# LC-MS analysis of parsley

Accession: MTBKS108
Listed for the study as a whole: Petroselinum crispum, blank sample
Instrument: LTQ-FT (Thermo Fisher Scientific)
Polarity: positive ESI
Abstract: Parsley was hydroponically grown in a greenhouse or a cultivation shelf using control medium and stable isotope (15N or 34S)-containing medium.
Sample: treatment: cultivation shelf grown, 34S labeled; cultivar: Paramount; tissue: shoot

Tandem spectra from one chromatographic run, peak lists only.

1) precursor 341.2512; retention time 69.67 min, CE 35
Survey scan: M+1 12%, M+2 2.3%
STRONG, >50%: m/z 323.2670
WEAK, <15%: m/z 108.9145	121.1073	135.1200	146.9633	299.2640

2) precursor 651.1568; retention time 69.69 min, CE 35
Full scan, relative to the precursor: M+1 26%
STRONG, >50%: m/z 271.0829	519.1420
MEDIUM, 15-50%: m/z 272.1684	520.2207
WEAK, <15%: m/z 403.2766	433.1575	434.1619	565.2015	566.1887

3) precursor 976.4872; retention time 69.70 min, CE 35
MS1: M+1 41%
STRONG, >50%: m/z 814.5523
MEDIUM, 15-50%: m/z 667.4643	685.4328	847.4348
WEAK, <15%: m/z 733.2399	739.5311	796.4804	813.7802	829.1651	901.4871	958.4080

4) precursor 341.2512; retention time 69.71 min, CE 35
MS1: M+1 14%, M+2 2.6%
STRONG, >50%: m/z 323.2708
WEAK, <15%: m/z 135.0665	146.9688	149.0889	299.3727	305.2312

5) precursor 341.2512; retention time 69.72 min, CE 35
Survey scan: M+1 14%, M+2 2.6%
STRONG, >50%: m/z 325.2936
WEAK, <15%: m/z 301.8873	307.2261

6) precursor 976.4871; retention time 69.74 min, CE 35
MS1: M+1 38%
STRONG, >50%: m/z 814.4020
MEDIUM, 15-50%: m/z 667.5955	685.4046	847.3765
WEAK, <15%: m/z 666.9521	739.7014	796.4708	829.5151	901.4944	958.6848

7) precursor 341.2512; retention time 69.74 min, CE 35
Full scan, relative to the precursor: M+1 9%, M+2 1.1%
STRONG, >50%: m/z 323.3748
WEAK, <15%: m/z 108.9985	120.9765	135.1178	160.9889	217.1606	247.2296	299.3238	305.2756

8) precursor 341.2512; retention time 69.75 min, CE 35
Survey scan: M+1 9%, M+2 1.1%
STRONG, >50%: m/z 325.2021
WEAK, <15%: m/z 307.2965

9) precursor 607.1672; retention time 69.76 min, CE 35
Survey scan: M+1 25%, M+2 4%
STRONG, >50%: m/z 271.0885	475.2499
WEAK, <15%: m/z 589.4156

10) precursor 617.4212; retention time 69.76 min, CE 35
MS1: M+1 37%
STRONG, >50%: m/z 525.5198	599.3051
WEAK, <15%: m/z 221.1662	233.1752	321.1416	365.2799	409.2751	413.2787	441.3383	471.3806	497.1479	507.4968	538.4914	545.5402	559.4233	563.4976	571.5983	575.2941	581.5383	585.0746	595.7622	599.9153

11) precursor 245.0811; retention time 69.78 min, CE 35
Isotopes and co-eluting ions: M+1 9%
STRONG, >50%: m/z 188.9283
WEAK, <15%: m/z 207.0206

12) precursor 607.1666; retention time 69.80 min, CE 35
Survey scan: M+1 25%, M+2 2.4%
STRONG, >50%: m/z 271.0546	475.1780
WEAK, <15%: m/z 403.2827	457.2142

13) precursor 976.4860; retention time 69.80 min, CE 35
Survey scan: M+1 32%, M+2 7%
STRONG, >50%: m/z 814.4493
MEDIUM, 15-50%: m/z 667.4758	685.3998	847.4208
WEAK, <15%: m/z 739.4846	796.6860	829.3712	855.8016	922.4605	958.5394

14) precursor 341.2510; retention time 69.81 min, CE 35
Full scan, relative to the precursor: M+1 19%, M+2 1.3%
STRONG, >50%: m/z 325.2798
WEAK, <15%: m/z 307.1864

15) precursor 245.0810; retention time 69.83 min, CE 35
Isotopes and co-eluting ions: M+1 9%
STRONG, >50%: m/z 188.9625
WEAK, <15%: m/z 206.9693	227.0038

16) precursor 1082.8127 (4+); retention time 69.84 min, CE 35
STRONG, >50%: m/z 917.7097	1247.3116	1304.4800
MEDIUM, 15-50%: m/z 851.6650	1239.2457	1271.3173	1305.2631	1313.2515	1333.4993	1377.4305
WEAK, <15%: m/z 515.5328	671.1100	785.9112	870.9257	910.4409	916.7104	1010.3652	1024.4019	1030.8737	1255.3762	1260.4895	1327.3575

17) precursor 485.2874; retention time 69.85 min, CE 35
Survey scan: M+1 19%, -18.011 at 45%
STRONG, >50%: m/z 340.1868	467.2223
MEDIUM, 15-50%: m/z 158.8535	204.8780	233.1609	282.2821	288.9041	297.3583	307.2139	352.2620	354.3514	381.0126	404.8089	421.3963	423.4515	429.4991	435.2627	439.1945	440.2279	448.6831	468.4384

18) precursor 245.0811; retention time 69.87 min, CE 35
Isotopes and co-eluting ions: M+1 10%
STRONG, >50%: m/z 188.9365
WEAK, <15%: m/z 207.0773

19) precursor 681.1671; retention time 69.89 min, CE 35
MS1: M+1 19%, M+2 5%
STRONG, >50%: m/z 301.1990	549.2226
WEAK, <15%: m/z 286.0784	505.1113	595.2935	662.6641	663.4402

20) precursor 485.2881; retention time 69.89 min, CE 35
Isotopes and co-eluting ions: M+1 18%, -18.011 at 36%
STRONG, >50%: m/z 467.3528
MEDIUM, 15-50%: m/z 374.1788	393.1808	415.2013	425.2250	456.9138	475.9676
WEAK, <15%: m/z 212.1754	237.0630	254.2307	267.1672	336.3922	337.7986	357.3711	358.9698	407.9065	426.1198	429.3771	439.0755	443.2210	466.1881	469.1744

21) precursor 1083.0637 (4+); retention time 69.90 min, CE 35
STRONG, >50%: m/z 917.5992	1247.3929	1304.6989
MEDIUM, 15-50%: m/z 415.1238	852.0912	916.7996	1248.2311	1261.3503
WEAK, <15%: m/z 587.5128	621.3652	786.2906	793.7452	851.2352	903.5665	918.3867	1040.7136	1271.7908	1305.5326	1313.7424	1516.6671	1554.5284	1724.9244

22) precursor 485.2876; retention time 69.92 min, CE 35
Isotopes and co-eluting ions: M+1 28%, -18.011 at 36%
STRONG, >50%: m/z 467.3448
MEDIUM, 15-50%: m/z 276.8963	304.1980	322.9974	333.2383	413.1715	429.3985	439.8298	449.1267	457.3686	470.5265	476.9169
WEAK, <15%: m/z 171.1167	299.2078	335.3159	399.3697	444.2762	458.1877

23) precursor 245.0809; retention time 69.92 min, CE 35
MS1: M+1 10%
STRONG, >50%: m/z 188.9389
MEDIUM, 15-50%: m/z 189.9916
WEAK, <15%: m/z 206.9797

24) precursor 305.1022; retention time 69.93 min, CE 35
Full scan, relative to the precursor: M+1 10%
STRONG, >50%: m/z 203.0122
WEAK, <15%: m/z 287.2318

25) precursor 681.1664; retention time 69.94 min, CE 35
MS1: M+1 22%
STRONG, >50%: m/z 301.1058	549.2298
WEAK, <15%: m/z 270.9287	286.0144	463.1806	531.2640	551.3134	595.0646	662.6653	663.6711

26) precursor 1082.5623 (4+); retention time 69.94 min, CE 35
STRONG, >50%: m/z 851.8026	916.9714	1136.6592	1303.8792	1304.5858
MEDIUM, 15-50%: m/z 415.4633	736.4521	784.8904	786.0633	854.0662	861.1141	974.4347	990.6721	1036.1047	1059.5044	1226.3390	1238.3676	1246.8982	1247.6753	1271.0889	1355.1888	1596.2076

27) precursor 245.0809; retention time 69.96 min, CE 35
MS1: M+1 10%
STRONG, >50%: m/z 188.9457
MEDIUM, 15-50%: m/z 189.9638
WEAK, <15%: m/z 207.0099

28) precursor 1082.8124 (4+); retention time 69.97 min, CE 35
STRONG, >50%: m/z 916.8398	917.5122	1247.2620	1304.6584
MEDIUM, 15-50%: m/z 415.3038	851.5482	1248.0601	1271.2499	1334.0414	1383.2828
WEAK, <15%: m/z 587.6268	629.1337	786.2031	861.1285	918.2318	951.1488	1024.3665	1305.4244	1313.1705	1395.6434	1675.9998	1978.7781

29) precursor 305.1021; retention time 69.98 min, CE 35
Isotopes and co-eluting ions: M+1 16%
STRONG, >50%: m/z 202.9787
WEAK, <15%: m/z 287.2767	293.2736

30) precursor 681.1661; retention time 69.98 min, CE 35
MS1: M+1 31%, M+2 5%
STRONG, >50%: m/z 301.1263	549.1729
WEAK, <15%: m/z 286.1196	433.4450	463.1702	595.1435	663.3699

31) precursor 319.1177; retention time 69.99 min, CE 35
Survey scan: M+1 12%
STRONG, >50%: m/z 203.0088
WEAK, <15%: m/z 301.3423

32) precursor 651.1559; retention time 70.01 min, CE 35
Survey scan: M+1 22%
STRONG, >50%: m/z 271.0826	519.2368
WEAK, <15%: m/z 433.1746	475.1797	565.1442	632.8173

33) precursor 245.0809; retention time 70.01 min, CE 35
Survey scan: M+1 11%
STRONG, >50%: m/z 188.9412
MEDIUM, 15-50%: m/z 189.9662
WEAK, <15%: m/z 206.9753

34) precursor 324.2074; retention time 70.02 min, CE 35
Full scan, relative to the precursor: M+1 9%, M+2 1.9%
STRONG, >50%: m/z 268.1320
WEAK, <15%: m/z 212.0896

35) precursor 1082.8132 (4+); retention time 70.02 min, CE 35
STRONG, >50%: m/z 917.1377	1247.1415
MEDIUM, 15-50%: m/z 918.1891	1248.2650	1271.0269	1295.3489	1304.2732	1305.0352	1377.1207
WEAK, <15%: m/z 415.2860	785.4639	794.8790	850.9762	860.3645	907.9763	990.0093	1023.7297	1227.6003	1313.6163	1334.6385	1367.9557	1383.6890

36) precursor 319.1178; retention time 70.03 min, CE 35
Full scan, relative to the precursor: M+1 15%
STRONG, >50%: m/z 202.9639

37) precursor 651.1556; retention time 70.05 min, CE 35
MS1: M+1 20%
STRONG, >50%: m/z 271.0954	519.1458
WEAK, <15%: m/z 403.2108	433.1196	475.1465	565.1989

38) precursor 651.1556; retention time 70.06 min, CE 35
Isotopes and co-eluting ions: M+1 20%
STRONG, >50%: m/z 271.0607	519.1340
MEDIUM, 15-50%: m/z 272.1530	520.2361
WEAK, <15%: m/z 403.3374	433.1884	434.1744	475.1150	565.1141	566.1548	633.2751	634.4048

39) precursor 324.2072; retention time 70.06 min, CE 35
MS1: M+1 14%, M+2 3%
STRONG, >50%: m/z 268.1539
WEAK, <15%: m/z 212.1349

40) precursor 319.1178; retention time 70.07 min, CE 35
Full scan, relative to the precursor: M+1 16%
STRONG, >50%: m/z 202.9949

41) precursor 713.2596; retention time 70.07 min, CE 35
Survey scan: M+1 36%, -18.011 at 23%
STRONG, >50%: m/z 677.1520	688.3072	694.6711
MEDIUM, 15-50%: m/z 246.9836	291.2621	297.2890	310.1305	340.2459	341.4191	347.3383	350.9429	447.0290	457.4960	489.4648	603.9040	631.6913	652.3694	665.2719	674.1664	681.1634	685.4711	702.4708

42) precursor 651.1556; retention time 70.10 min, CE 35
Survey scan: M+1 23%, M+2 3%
STRONG, >50%: m/z 271.0514	519.1382
WEAK, <15%: m/z 375.2368	403.2798	433.1609	475.2048	521.1341	565.1864

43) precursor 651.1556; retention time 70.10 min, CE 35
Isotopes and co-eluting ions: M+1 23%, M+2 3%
STRONG, >50%: m/z 271.1018	519.1262
MEDIUM, 15-50%: m/z 272.1700	520.2076
WEAK, <15%: m/z 403.2946	433.2343	475.0028	565.2173	633.2678	634.2748

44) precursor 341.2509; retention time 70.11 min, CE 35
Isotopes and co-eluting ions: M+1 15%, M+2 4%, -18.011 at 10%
STRONG, >50%: m/z 323.3218
WEAK, <15%: m/z 120.9454	135.0466	247.3020	295.1037	305.2985

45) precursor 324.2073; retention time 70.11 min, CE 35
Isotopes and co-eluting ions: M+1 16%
STRONG, >50%: m/z 268.1253
WEAK, <15%: m/z 212.0745

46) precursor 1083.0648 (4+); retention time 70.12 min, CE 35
STRONG, >50%: m/z 917.1937	1247.6384	1304.9028
MEDIUM, 15-50%: m/z 851.4395	852.5011	917.9205	1246.9940	1271.5677
WEAK, <15%: m/z 415.2188	515.2216	831.6254	918.5272	1064.3162	1117.5205	1238.5968	1248.4675	1314.4677	1333.8771	1334.6130	1454.5444	1907.8722	1979.7535

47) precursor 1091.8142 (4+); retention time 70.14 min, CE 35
STRONG, >50%: m/z 1059.0039	1220.9070	1313.4504	1392.8994
MEDIUM, 15-50%: m/z 853.5645	909.0383	1011.2527	1015.2717	1022.5103	1059.8040	1061.1084	1079.2944	1105.5527	1172.5732	1191.9503	1218.3276	1260.5427	1266.7577	1347.3444	1411.5870	1657.7449
WEAK, <15%: m/z 559.5839

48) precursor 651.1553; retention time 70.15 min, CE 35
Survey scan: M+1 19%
STRONG, >50%: m/z 271.0547	519.1412
MEDIUM, 15-50%: m/z 272.1671	520.2569
WEAK, <15%: m/z 433.2100	475.2180	522.3029	523.2416	565.1450	566.1559

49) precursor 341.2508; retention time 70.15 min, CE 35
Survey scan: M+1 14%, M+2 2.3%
STRONG, >50%: m/z 323.3686
WEAK, <15%: m/z 108.9834	121.0468	135.0820	173.0368	245.2619	247.2429	295.1840	305.2036	322.6970

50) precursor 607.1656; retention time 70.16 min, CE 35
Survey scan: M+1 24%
STRONG, >50%: m/z 271.1530	475.1782
WEAK, <15%: m/z 403.2720	588.3287	589.4678

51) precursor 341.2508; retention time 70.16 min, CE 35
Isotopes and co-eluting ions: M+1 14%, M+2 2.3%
STRONG, >50%: m/z 325.2293
WEAK, <15%: m/z 307.2652

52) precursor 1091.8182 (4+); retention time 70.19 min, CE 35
STRONG, >50%: m/z 1058.7871
MEDIUM, 15-50%: m/z 1142.9202	1192.0299	1220.9047	1313.2600	1356.6973	1362.2711	1362.9951	1392.7811	1411.4808
WEAK, <15%: m/z 861.6953	928.4452	978.6316	1021.9893	1072.2622	1073.8683	1271.0044	1330.9696	1336.4562	1347.4667	1352.9701	1401.2550

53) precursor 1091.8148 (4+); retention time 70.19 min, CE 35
STRONG, >50%: m/z 1058.9720	1362.8042
MEDIUM, 15-50%: m/z 1022.3088	1105.3977	1143.1946	1192.2560	1221.3574	1313.7607	1393.2944
WEAK, <15%: m/z 1011.0583	1017.3772	1036.6902	1054.3623	1059.8289	1072.4463	1154.3931	1215.0464	1279.6299	1356.7054	1392.6443	1411.6749	1714.4957

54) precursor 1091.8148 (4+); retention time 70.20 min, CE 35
STRONG, >50%: m/z 1030.2479	1063.0088	1142.9956	1220.8906	1362.5245	1411.2463
MEDIUM, 15-50%: m/z 767.5945	916.7926	919.3512	933.6492	1022.2266	1073.7522	1075.7097	1259.4797	1266.5298	1333.3706	1657.3147	1811.5787
WEAK, <15%: m/z 1058.5266

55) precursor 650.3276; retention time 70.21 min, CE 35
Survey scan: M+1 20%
STRONG, >50%: m/z 521.2672
MEDIUM, 15-50%: m/z 375.2507	418.2346
WEAK, <15%: m/z 191.1768	211.0676	222.9679	225.0805	251.1380	267.1636	271.2524	274.3373	317.2807	329.2001	340.6506	341.3233	401.2824	429.1356	446.2192	504.3705	518.6218	575.2739	632.3658

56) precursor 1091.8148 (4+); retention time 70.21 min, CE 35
STRONG, >50%: m/z 1059.1652
MEDIUM, 15-50%: m/z 1022.2113	1105.5398	1143.1782	1192.5201	1221.3237	1313.7601	1362.7383	1393.0908	1411.9586
WEAK, <15%: m/z 1010.9562	1048.8318	1054.9275	1060.7682	1191.8807	1223.3926	1279.9988	1301.6194	1336.4395	1466.6807	1516.1644	1572.8058

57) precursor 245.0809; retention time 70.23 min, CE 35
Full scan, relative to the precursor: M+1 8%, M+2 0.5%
STRONG, >50%: m/z 188.9813
WEAK, <15%: m/z 206.9729

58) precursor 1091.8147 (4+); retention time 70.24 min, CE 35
STRONG, >50%: m/z 1058.8130	1191.9424	1362.3915	1392.8610
MEDIUM, 15-50%: m/z 1142.9666	1221.0107
WEAK, <15%: m/z 659.3440	806.5564	851.1167	1059.6460	1072.1827	1073.6216	1105.4688	1223.5544	1266.3125	1279.7317	1313.4807	1319.2667	1405.4006	1411.4960	1466.3442	1831.1921

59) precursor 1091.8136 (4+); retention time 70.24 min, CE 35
STRONG, >50%: m/z 1058.9780	1362.5441
MEDIUM, 15-50%: m/z 1022.2231	1059.8977	1072.3065	1105.3257	1143.1019	1192.1796	1220.7659	1221.4385	1313.8300	1393.0128	1411.6758
WEAK, <15%: m/z 1060.9233	1215.0889	1223.2103	1279.7872	1301.7103	1313.2192	1336.2319	1363.1935	1713.8215

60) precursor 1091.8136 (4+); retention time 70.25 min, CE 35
STRONG, >50%: m/z 1058.8555
MEDIUM, 15-50%: m/z 330.2145	669.4553	928.5938	1022.5298	1033.7441	1056.0597	1072.4126	1073.3496	1105.1698	1142.8009	1192.0891	1266.7031	1327.8682	1331.6896	1356.6638	1389.3513	1392.9286	1411.3315	1705.0896	1788.0549
WEAK, <15%: m/z 1318.5094

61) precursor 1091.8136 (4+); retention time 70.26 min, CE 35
STRONG, >50%: m/z 1059.2181
MEDIUM, 15-50%: m/z 1143.2800	1192.2527	1221.2318	1313.8650	1362.6918	1393.0081	1411.9048
WEAK, <15%: m/z 1022.3192	1023.2837	1048.8384	1054.4587	1072.5657	1105.4786	1214.9800	1221.8944	1301.6080	1336.5077	1356.7963	1393.8403	1406.2841	1788.2058

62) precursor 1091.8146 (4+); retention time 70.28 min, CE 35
STRONG, >50%: m/z 1058.9912	1143.1927	1362.6042
MEDIUM, 15-50%: m/z 1022.2769	1105.4683	1192.2737	1221.2937	1313.7305	1392.9993	1411.6111
WEAK, <15%: m/z 938.6526	1059.6693	1060.8596	1072.4026	1279.6072	1301.5723	1336.2091	1336.8527	1356.5111	1405.8297	1516.2382	1714.4885

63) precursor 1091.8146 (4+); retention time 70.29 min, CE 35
STRONG, >50%: m/z 1058.8070
MEDIUM, 15-50%: m/z 1022.0229	1313.3228
WEAK, <15%: m/z 699.4021	791.6818	929.7164	962.5963	985.3839	1025.0605	1048.4346	1053.5410	1059.9817	1142.9220	1191.8184	1214.8262	1266.3177	1319.0959	1359.9299	1392.9095	1453.9807	1648.3829	1890.2621
